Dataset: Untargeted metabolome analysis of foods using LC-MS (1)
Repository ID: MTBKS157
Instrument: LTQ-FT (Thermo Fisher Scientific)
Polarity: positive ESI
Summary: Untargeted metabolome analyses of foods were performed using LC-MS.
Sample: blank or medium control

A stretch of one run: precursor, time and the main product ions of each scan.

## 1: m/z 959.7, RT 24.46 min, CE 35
{"MZ": [569.8],
 "abundance": [100]}

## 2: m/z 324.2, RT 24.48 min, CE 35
{"MZ": [268.1, 212.2],
 "abundance": [100, 3]}

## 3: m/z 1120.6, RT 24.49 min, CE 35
{"MZ": [641.4],
 "abundance": [100]}

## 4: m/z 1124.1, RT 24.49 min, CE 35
{"MZ": [1078.7, 594.1],
 "abundance": [100, 43]}

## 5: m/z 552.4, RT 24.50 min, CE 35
{"MZ": [534.2, 464.8],
 "abundance": [100, 73]}

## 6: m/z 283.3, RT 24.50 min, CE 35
{"MZ": [265.2, 247.2, 163.1, 205.3, 108.9, 177.4, 165.0, 241.9, 239.3, 237.1, 241.2, 212.8, 141.2, 201.1, 97.1, 82.8, 227.1],
 "abundance": [100, 24, 13, 12, 11, 9, 8, 7, 6, 5, 5, 5, 4, 4, 4, 3, 3]}

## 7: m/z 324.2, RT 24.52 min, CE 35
{"MZ": [268.1],
 "abundance": [100]}

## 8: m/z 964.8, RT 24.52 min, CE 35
{"MZ": [951.5, 915.7, 920.6, 765.4, 481.8, 355.6, 894.9, 358.3, 946.3],
 "abundance": [100, 53, 35, 29, 28, 22, 20, 18, 16]}

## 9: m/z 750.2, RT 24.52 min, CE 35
{"MZ": [713.9, 280.8, 711.6],
 "abundance": [100, 63, 26]}

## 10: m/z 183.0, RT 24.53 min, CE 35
{"MZ": [141.9],
 "abundance": [100]}

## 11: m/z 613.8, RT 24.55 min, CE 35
{"MZ": [259.2, 249.6, 547.4, 596.6, 515.8],
 "abundance": [100, 38, 34, 33, 21]}

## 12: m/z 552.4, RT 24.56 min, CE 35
{"MZ": [478.6],
 "abundance": [100]}

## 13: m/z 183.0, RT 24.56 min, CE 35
{"MZ": [141.9],
 "abundance": [100]}

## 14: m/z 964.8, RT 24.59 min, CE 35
{"MZ": [393.9, 498.9, 927.0],
 "abundance": [100, 29, 18]}

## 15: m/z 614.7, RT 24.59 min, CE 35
{"MZ": [530.2, 568.3, 597.3],
 "abundance": [100, 57, 13]}

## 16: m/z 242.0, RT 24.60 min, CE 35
{"MZ": [200.8, 225.1, 158.3, 218.5, 169.5, 129.2, 224.1],
 "abundance": [100, 21, 16, 9, 5, 4, 3]}

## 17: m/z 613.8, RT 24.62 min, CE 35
{"MZ": [543.5, 596.5, 576.9, 595.8, 595.0, 391.3],
 "abundance": [100, 74, 63, 42, 39, 18]}

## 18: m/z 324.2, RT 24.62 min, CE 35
{"MZ": [269.3, 268.2, 191.2, 212.6, 265.2, 306.9],
 "abundance": [100, 13, 4, 4, 4, 3]}

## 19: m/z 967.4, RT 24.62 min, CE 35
{"MZ": [703.9, 773.7],
 "abundance": [100, 98]}

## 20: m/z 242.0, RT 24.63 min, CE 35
{"MZ": [200.9, 225.1, 109.0, 206.6],
 "abundance": [100, 13, 4, 3]}

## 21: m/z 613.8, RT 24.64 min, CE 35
{"MZ": [473.6, 595.9, 586.2, 552.3, 590.8],
 "abundance": [100, 55, 54, 27, 17]}

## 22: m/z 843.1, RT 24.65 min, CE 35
{"MZ": [471.0],
 "abundance": [100]}

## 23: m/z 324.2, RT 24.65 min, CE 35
{"MZ": [269.1, 268.1, 213.2],
 "abundance": [100, 29, 4]}

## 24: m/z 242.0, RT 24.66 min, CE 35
{"MZ": [200.9, 224.4, 95.0],
 "abundance": [100, 11, 4]}

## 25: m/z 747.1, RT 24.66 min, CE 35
{"MZ": [706.1, 728.7, 719.0, 588.0, 702.9],
 "abundance": [100, 74, 25, 24, 18]}

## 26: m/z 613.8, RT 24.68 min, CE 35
{"MZ": [529.2, 583.8],
 "abundance": [100, 70]}

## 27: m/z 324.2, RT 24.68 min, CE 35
{"MZ": [269.2, 268.3, 212.5],
 "abundance": [100, 17, 4]}

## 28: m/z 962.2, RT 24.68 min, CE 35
{"MZ": [943.8, 903.9, 925.1, 926.7, 733.3],
 "abundance": [100, 61, 40, 29, 17]}

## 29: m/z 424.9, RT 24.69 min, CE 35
{"MZ": [243.6, 407.1, 171.0, 368.6, 301.2, 410.0, 393.0],
 "abundance": [100, 94, 65, 59, 55, 22, 20]}

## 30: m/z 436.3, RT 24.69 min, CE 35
{"MZ": [392.2, 391.5, 420.0, 371.0, 129.4, 186.0, 297.3, 261.5],
 "abundance": [100, 20, 17, 13, 7, 5, 5, 5]}

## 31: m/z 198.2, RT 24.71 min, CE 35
{"MZ": [93.0, 157.0, 139.2, 106.9, 97.0, 82.5, 85.8, 142.2, 156.1, 179.9, 135.2, 121.0, 154.0, 67.1, 98.9, 79.0, 144.3],
 "abundance": [100, 68, 47, 34, 33, 26, 24, 24, 23, 21, 21, 20, 18, 16, 14, 12, 11]}

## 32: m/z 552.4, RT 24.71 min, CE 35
{"MZ": [535.4, 313.9, 278.1, 311.6, 527.9],
 "abundance": [100, 77, 44, 34, 20]}

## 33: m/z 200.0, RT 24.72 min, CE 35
{"MZ": [158.9, 140.1, 99.9, 121.1, 112.0, 81.2, 97.7, 182.2, 129.1, 158.2, 137.9],
 "abundance": [100, 25, 25, 22, 12, 11, 11, 11, 6, 5, 4]}

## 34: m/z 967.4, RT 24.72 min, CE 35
{"MZ": [489.3],
 "abundance": [100]}

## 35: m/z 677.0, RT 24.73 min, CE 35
{"MZ": [597.0, 423.3, 274.1],
 "abundance": [100, 64, 29]}

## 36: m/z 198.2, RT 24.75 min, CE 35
{"MZ": [156.7, 123.9, 83.1, 180.0, 97.0, 114.1, 79.0, 81.0, 95.1, 111.0, 86.0, 139.0, 125.0, 106.7, 93.2, 109.0, 123.2, 100.0],
 "abundance": [100, 88, 74, 71, 68, 60, 59, 56, 53, 50, 47, 39, 38, 37, 34, 32, 29, 29]}

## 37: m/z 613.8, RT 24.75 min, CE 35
{"MZ": [506.9, 265.0, 415.7, 520.6, 497.7],
 "abundance": [100, 77, 67, 39, 31]}

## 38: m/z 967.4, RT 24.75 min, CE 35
{"MZ": [641.6, 743.4, 477.5],
 "abundance": [100, 59, 37]}

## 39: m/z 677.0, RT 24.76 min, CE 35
{"MZ": [590.9, 563.2, 517.3, 635.8],
 "abundance": [100, 78, 73, 36]}

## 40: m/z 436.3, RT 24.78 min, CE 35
{"MZ": [391.1, 418.5, 392.0, 426.9, 394.8],
 "abundance": [100, 17, 6, 5, 4]}

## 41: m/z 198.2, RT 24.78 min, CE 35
{"MZ": [96.9, 82.9, 180.1, 94.8, 121.1, 156.1, 107.0, 68.9, 114.0, 128.0, 86.0, 111.2, 80.9, 123.9, 96.1, 79.0, 135.1, 124.9],
 "abundance": [100, 83, 72, 68, 60, 59, 51, 51, 46, 34, 30, 18, 15, 15, 15, 15, 14, 14]}

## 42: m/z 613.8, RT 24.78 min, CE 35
{"MZ": [595.1, 537.0, 270.1, 176.5, 599.0, 420.6],
 "abundance": [100, 90, 60, 53, 41, 31]}

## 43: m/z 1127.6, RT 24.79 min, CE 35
{"MZ": [596.4, 638.1, 1040.6],
 "abundance": [100, 59, 34]}

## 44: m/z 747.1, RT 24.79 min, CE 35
{"MZ": [704.8, 710.5],
 "abundance": [100, 66]}

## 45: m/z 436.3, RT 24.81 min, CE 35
{"MZ": [391.1, 389.5, 393.9, 395.4],
 "abundance": [100, 5, 4, 3]}

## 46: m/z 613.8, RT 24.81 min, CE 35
{"MZ": [585.6, 605.3, 305.2, 596.5, 543.5, 604.4, 349.4, 325.2],
 "abundance": [100, 84, 60, 54, 41, 34, 24, 18]}

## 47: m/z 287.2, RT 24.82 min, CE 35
{"MZ": [270.4, 198.0, 199.0, 242.1],
 "abundance": [100, 70, 52, 51]}

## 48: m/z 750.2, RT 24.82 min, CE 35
{"MZ": [578.8, 722.7, 627.5, 603.1, 731.4],
 "abundance": [100, 68, 61, 61, 38]}

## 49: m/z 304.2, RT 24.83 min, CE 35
{"MZ": [287.0, 262.9, 258.6, 286.4, 264.0, 224.4, 240.9, 257.5, 259.2, 99.8, 198.9, 272.8, 281.2],
 "abundance": [100, 41, 34, 16, 14, 11, 9, 8, 7, 6, 6, 5, 4]}

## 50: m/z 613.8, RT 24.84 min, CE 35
{"MZ": [595.5, 542.8, 360.7, 522.5],
 "abundance": [100, 45, 29, 19]}

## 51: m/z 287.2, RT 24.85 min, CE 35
{"MZ": [269.3, 187.1, 256.9, 225.1, 157.1, 268.5, 110.9, 217.1, 198.8],
 "abundance": [100, 91, 81, 64, 34, 33, 25, 19, 16]}

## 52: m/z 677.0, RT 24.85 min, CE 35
{"MZ": [658.7, 576.8, 656.4, 408.3],
 "abundance": [100, 77, 61, 57]}

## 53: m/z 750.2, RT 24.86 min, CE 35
{"MZ": [717.6, 518.2],
 "abundance": [100, 60]}

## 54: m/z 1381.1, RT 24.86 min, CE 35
{"MZ": [388.6],
 "abundance": [100]}

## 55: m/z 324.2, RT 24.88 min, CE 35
{"MZ": [268.1],
 "abundance": [100]}

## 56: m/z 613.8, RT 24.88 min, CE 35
{"MZ": [596.1, 512.1, 572.0, 437.3],
 "abundance": [100, 19, 15, 12]}

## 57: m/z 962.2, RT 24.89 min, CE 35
{"MZ": [784.9, 907.4],
 "abundance": [100, 57]}

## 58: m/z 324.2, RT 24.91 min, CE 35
{"MZ": [268.2],
 "abundance": [100]}

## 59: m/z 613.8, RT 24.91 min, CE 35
{"MZ": [323.3],
 "abundance": [100]}

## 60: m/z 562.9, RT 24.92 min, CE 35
{"MZ": [550.5, 545.1, 521.9, 280.3],
 "abundance": [100, 33, 20, 8]}

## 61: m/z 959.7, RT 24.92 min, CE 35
{"MZ": [942.8],
 "abundance": [100]}

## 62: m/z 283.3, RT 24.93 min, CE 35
{"MZ": [265.1, 247.3, 177.1, 171.0, 241.0, 195.1, 267.1, 135.2, 169.0, 83.0, 88.9, 140.8, 237.3, 93.0, 109.0, 191.3, 150.9, 263.6],
 "abundance": [100, 31, 23, 14, 13, 11, 11, 9, 9, 8, 7, 7, 6, 6, 6, 6, 6, 5]}

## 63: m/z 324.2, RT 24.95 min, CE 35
{"MZ": [268.1],
 "abundance": [100]}

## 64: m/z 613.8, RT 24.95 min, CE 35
{"MZ": [533.0, 551.7, 403.3, 472.7],
 "abundance": [100, 72, 47, 24]}

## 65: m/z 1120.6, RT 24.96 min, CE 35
{"MZ": [1086.3, 963.6, 890.3, 990.1],
 "abundance": [100, 56, 46, 40]}

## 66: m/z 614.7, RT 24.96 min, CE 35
{"MZ": [614.7, 597.0, 179.3, 573.2],
 "abundance": [100, 57, 43, 37]}

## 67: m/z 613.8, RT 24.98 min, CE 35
{"MZ": [586.9, 535.2, 571.8],
 "abundance": [100, 71, 62]}

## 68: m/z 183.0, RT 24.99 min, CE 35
{"MZ": [141.8],
 "abundance": [100]}

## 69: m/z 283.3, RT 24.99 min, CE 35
{"MZ": [265.3, 247.3, 137.1, 133.0, 243.1, 177.2, 241.9, 213.1, 111.1, 109.1, 163.3, 239.1, 223.3, 165.2, 119.0],
 "abundance": [100, 28, 11, 10, 9, 8, 7, 6, 5, 4, 4, 4, 3, 3, 3]}

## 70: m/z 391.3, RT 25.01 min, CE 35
{"MZ": [149.0, 280.1, 261.7, 374.7, 167.0, 252.4],
 "abundance": [100, 42, 37, 25, 10, 10]}

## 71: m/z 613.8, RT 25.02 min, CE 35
{"MZ": [483.8, 513.8, 591.9, 565.0, 570.7, 567.3, 254.7, 611.4, 264.5, 237.1, 597.3],
 "abundance": [100, 39, 34, 21, 18, 17, 16, 16, 15, 10, 8]}

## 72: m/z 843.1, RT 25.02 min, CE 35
{"MZ": [651.5, 237.4],
 "abundance": [100, 67]}

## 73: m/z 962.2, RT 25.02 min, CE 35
{"MZ": [252.9],
 "abundance": [100]}

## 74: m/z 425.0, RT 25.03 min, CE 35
{"MZ": [253.3, 338.3, 404.4, 309.3, 139.1, 424.8, 313.1, 323.3, 365.0, 392.1, 382.1, 407.4, 406.0, 239.4, 203.9, 347.9, 303.1, 243.4],
 "abundance": [100, 91, 86, 75, 75, 73, 73, 51, 51, 47, 41, 34, 33, 32, 25, 23, 20, 18]}
